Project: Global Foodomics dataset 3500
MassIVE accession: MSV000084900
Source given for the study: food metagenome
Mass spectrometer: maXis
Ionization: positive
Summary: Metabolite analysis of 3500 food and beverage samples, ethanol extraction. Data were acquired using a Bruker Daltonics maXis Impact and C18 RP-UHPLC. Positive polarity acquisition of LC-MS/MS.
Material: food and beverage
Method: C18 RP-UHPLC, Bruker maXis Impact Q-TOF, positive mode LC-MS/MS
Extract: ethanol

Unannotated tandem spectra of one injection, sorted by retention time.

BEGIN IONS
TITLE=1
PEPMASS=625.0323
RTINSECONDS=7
393.971 2
455.987 2
475.995 3
477.989 5
540.006 12
558.016 4
622.029 100
623.032 17
END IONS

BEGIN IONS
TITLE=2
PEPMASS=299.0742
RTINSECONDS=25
101.059 3
110.035 4
123.044 2
129.103 3
135.033 10
136.073 6
137.023 5
138.055 2
149.046 17
152.058 33
153.042 5
166.073 100
167.069 9
180.072 3
299.074 19
END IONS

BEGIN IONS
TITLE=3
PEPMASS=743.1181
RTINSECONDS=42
105.070 12
122.098 14
540.011 3
622.030 100
623.031 22
624.031 3
END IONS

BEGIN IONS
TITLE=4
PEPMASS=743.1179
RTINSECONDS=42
105.071 15
106.073 2
122.097 13
539.997 2
622.030 100
623.034 15
END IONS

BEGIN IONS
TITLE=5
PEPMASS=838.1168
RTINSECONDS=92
144.081 19
217.097 15
622.030 100
623.028 15
681.024 4
END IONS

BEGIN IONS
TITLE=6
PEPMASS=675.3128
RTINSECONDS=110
130.066 7
158.097 34
159.099 6
168.082 2
188.072 11
214.087 31
215.092 6
231.113 100
232.115 18
349.087 3
END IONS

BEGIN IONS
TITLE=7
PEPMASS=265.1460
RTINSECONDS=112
89.039 2
91.055 3
117.035 23
119.087 3
123.042 3
131.088 3
134.037 3
145.029 74
145.102 4
146.030 7
147.080 3
149.060 19
150.069 2
158.070 2
159.081 3
175.076 4
177.055 100
178.058 5
END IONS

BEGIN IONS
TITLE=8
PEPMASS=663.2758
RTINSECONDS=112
130.067 7
154.065 7
158.098 72
159.099 7
168.081 5
188.073 11
214.087 37
215.090 12
231.114 100
232.115 17
413.069 4
467.185 6
END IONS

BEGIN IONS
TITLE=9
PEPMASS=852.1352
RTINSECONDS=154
130.065 5
158.098 29
159.099 8
188.069 16
214.087 24
215.092 5
231.113 100
232.119 16
622.032 68
623.034 12
END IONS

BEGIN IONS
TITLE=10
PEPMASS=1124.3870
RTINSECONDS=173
125.061 27
143.071 3
177.054 2
185.081 6
190.076 2
203.092 43
205.070 4
280.103 100
281.107 12
408.157 2
426.161 37
427.169 7
1124.386 6
END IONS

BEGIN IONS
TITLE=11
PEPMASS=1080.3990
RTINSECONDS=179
125.060 28
143.073 2
185.081 2
203.092 28
204.095 3
205.071 3
236.113 74
237.115 9
382.171 100
383.174 18
384.175 4
1080.395 15
END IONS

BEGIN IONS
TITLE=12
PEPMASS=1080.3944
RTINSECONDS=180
125.061 35
143.071 9
145.050 5
185.083 8
203.090 44
205.073 7
236.114 77
237.118 8
382.171 100
383.175 14
384.177 9
1080.383 10
END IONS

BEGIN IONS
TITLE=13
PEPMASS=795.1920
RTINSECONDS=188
191.109 2
207.138 4
208.141 3
209.117 3
225.147 2
227.127 14
228.129 2
331.096 2
406.179 2
407.096 2
409.183 100
410.187 19
411.163 65
412.165 12
413.165 2
633.144 7
634.146 5
795.192 11
END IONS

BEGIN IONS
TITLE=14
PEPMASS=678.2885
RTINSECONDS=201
72.082 7
148.060 20
159.112 31
163.039 9
179.049 27
183.077 15
183.112 10
187.108 27
191.142 14
201.087 39
201.124 18
209.154 11
229.118 32
233.058 6
241.124 11
247.129 20
254.149 32
255.152 5
272.161 34
273.164 6
282.143 90
283.147 15
300.154 100
301.157 18
308.090 8
316.150 32
317.154 7
376.169 9
387.197 13
411.182 6
429.197 78
430.199 23
441.203 7
516.238 10
528.263 13
529.268 5
END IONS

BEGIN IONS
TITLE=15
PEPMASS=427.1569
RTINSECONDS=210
72.082 29
86.098 41
102.054 27
120.081 100
129.101 38
136.076 48
156.084 31
247.130 28
249.145 28
265.109 85
267.154 43
424.195 30
425.207 35
427.153 39
END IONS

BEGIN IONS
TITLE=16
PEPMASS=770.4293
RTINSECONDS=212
97.030 4
182.081 4
245.093 10
431.234 5
478.167 63
479.169 15
480.169 4
590.363 15
592.381 5
615.785 23
616.284 9
617.287 4
752.420 100
753.428 54
754.437 68
755.438 29
756.441 6
770.418 5
END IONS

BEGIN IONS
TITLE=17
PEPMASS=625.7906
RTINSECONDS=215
85.029 3
97.029 3
115.039 4
127.039 5
133.047 3
145.050 9
163.061 6
331.951 3
393.972 3
394.975 3
413.972 3
415.967 3
430.326 4
455.986 4
475.992 3
477.987 6
478.991 3
526.754 5
534.749 3
535.759 50
536.261 32
536.765 11
537.260 3
540.004 9
541.008 10
558.011 4
559.019 5
592.384 38
593.385 12
616.785 94
617.287 65
617.788 23
618.291 6
622.026 53
623.029 100
624.030 17
END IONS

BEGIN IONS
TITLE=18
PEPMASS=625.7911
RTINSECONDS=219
129.103 2
287.947 2
289.942 2
351.959 2
353.954 2
393.969 4
413.974 3
415.966 2
455.987 3
456.990 2
475.990 4
476.994 2
477.992 6
478.992 3
535.758 3
536.259 3
536.768 3
540.002 13
541.004 13
542.003 2
558.015 3
559.016 4
592.383 2
616.788 3
617.287 3
622.025 60
623.030 100
624.030 17
END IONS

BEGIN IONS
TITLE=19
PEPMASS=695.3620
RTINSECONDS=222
123.044 1
165.056 1
221.129 1
222.112 28
223.116 4
236.127 1
293.185 16
294.189 3
457.232 3
458.234 1
474.259 1
513.304 2
514.308 1
531.315 4
532.320 1
677.353 1
678.340 1
693.344 1
695.362 100
END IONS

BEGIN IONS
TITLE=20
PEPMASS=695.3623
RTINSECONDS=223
123.045 1
165.055 1
221.129 2
222.113 36
223.116 6
236.127 1
293.185 21
294.187 4
457.231 3
458.227 1
474.258 2
513.308 3
514.312 1
531.316 4
532.317 2
677.359 1
678.337 2
695.362 100
END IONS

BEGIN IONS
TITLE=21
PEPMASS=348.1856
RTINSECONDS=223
86.100 7
112.113 10
120.081 5
123.043 100
124.047 15
124.990 7
130.066 8
137.059 6
143.004 5
157.129 5
165.057 14
166.086 8
219.014 6
222.112 70
223.115 10
237.027 7
268.266 8
273.038 5
293.189 20
303.048 67
304.050 8
312.253 6
330.263 11
340.997 21
END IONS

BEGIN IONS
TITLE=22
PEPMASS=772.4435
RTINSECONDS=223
303.050 3
590.367 3
591.370 2
592.381 6
593.389 3
752.418 12
753.417 4
754.433 100
755.438 52
756.441 11
757.446 3
770.428 4
END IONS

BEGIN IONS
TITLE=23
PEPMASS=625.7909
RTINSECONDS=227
85.029 2
86.098 4
127.038 4
145.049 7
163.062 2
175.117 2
225.122 6
243.134 7
255.145 16
272.173 8
331.953 3
356.215 3
393.969 3
413.973 3
455.991 2
457.204 3
475.990 3
476.993 3
477.986 5
478.998 3
535.759 17
536.262 12
536.761 7
540.004 11
541.008 10
558.013 4
559.014 4
592.384 11
593.388 5
609.375 3
616.784 24
617.285 24
617.786 7
622.026 57
623.029 100
624.034 18
END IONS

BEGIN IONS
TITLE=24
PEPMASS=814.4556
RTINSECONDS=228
91.039 3
129.104 4
135.080 47
136.082 7
145.047 5
147.082 7
147.116 5
149.095 10
161.132 4
255.211 60
256.215 14
273.220 16
365.284 10
425.304 4
435.272 62
436.280 17
437.284 6
443.318 5
444.314 4
545.352 11
546.351 6
557.342 15
558.349 8
559.349 5
574.374 100
575.373 36
576.378 6
592.379 4
605.366 75
606.369 26
607.373 6
616.380 5
634.396 26
635.398 7
636.400 4
814.451 5
END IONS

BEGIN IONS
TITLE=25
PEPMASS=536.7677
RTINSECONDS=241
85.028 2
97.029 2
112.076 11
115.040 3
127.039 3
145.050 6
163.060 2
414.336 27
415.339 9
527.762 100
528.264 68
528.765 20
529.267 4
END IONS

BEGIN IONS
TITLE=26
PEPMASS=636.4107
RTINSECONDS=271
84.084 5
123.081 5
129.104 5
131.087 5
145.052 7
145.099 7
147.117 4
149.094 18
150.101 4
159.090 6
163.112 11
255.211 38
256.214 11
273.220 8
314.142 4
325.184 4
435.276 35
436.277 12
547.362 12
548.380 6
559.367 4
576.386 100
577.393 57
578.391 8
618.396 6
619.406 7
636.412 49
END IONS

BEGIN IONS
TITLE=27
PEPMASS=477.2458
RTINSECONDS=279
356.144 4
477.245 100
END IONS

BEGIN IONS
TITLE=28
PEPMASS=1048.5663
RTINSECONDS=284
1048.564 100
END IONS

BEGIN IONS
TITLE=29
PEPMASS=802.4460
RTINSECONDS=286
159.093 3
201.131 3
253.165 4
289.079 3
368.191 4
514.370 23
515.377 10
613.267 3
802.449 100
END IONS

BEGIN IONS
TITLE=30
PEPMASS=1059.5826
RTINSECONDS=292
212.142 1
225.122 1
237.138 1
243.135 1
254.161 1
350.222 1
356.221 1
497.284 1
609.379 1
687.343 1
688.348 1
704.375 1
944.558 1
1041.567 1
1059.582 100
END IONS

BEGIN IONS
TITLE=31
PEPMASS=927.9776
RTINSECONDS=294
86.098 6
145.053 1
225.124 7
243.134 7
328.223 2
356.222 2
750.390 2
870.460 3
919.469 3
919.973 2
927.979 100
END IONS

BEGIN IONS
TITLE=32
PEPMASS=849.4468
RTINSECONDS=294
72.082 4
86.096 4
91.056 5
129.102 19
136.076 100
137.079 5
141.100 5
159.093 3
200.138 9
235.147 4
240.132 4
245.129 4
297.108 34
297.193 7
298.116 4
299.173 4
300.135 3
339.202 16
346.172 6
368.227 13
369.232 5
423.275 4
499.271 13
500.268 4
502.268 6
530.262 3
601.308 3
628.362 5
684.903 5
685.406 3
748.927 4
800.777 5
833.127 5
833.459 8
833.803 5
834.128 3
END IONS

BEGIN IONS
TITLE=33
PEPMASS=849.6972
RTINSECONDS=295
91.054 5
119.050 7
129.101 18
134.045 4
136.075 100
137.078 11
141.104 6
169.098 5
200.141 13
217.131 4
235.147 4
240.134 4
245.128 4
263.140 5
297.110 28
297.193 16
298.108 7
299.174 5
328.165 8
339.205 13
340.207 4
346.174 4
350.219 6
368.230 19
402.213 3
430.211 7
471.280 4
499.270 17
500.266 5
502.267 8
573.319 3
628.365 5
685.402 5
833.123 5
833.457 5
833.805 8
END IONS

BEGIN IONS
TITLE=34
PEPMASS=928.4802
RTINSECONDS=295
86.097 9
225.121 7
750.866 5
928.479 100
END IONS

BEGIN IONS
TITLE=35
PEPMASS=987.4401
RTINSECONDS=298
133.051 1
145.049 2
163.064 3
273.225 2
274.227 1
295.105 3
329.247 1
347.257 3
348.261 1
349.267 1
502.208 1
502.703 2
984.930 1
985.431 2
987.442 100
END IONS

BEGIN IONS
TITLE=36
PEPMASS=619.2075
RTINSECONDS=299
125.992 4
163.061 4
245.937 4
269.934 3
274.934 3
287.948 3
289.942 7
290.925 4
291.939 3
309.954 3
311.948 4
329.957 3
331.952 12
333.954 5
351.961 11
353.957 3
354.936 3
371.970 3
373.967 3
391.975 2
393.970 22
395.967 5
411.983 3
413.974 14
414.969 2
415.974 15
455.986 18
457.984 7
475.994 23
477.990 34
478.995 2
493.996 3
540.005 100
541.008 8
558.016 41
559.022 3
END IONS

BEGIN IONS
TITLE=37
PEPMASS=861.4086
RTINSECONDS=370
261.228 1
262.224 1
439.188 2
537.299 2
699.364 2
700.355 1
861.409 100
END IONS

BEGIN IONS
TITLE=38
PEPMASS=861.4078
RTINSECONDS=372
91.041 2
145.051 2
262.224 3
353.271 2
354.270 2
439.192 2
699.351 2
861.409 100
END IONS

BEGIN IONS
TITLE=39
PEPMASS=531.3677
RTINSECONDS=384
327.234 5
529.352 34
531.365 100
END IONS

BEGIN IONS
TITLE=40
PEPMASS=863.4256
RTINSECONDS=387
163.058 1
263.237 2
264.237 1
338.285 1
359.180 2
440.202 2
440.696 1
701.384 2
863.424 100
END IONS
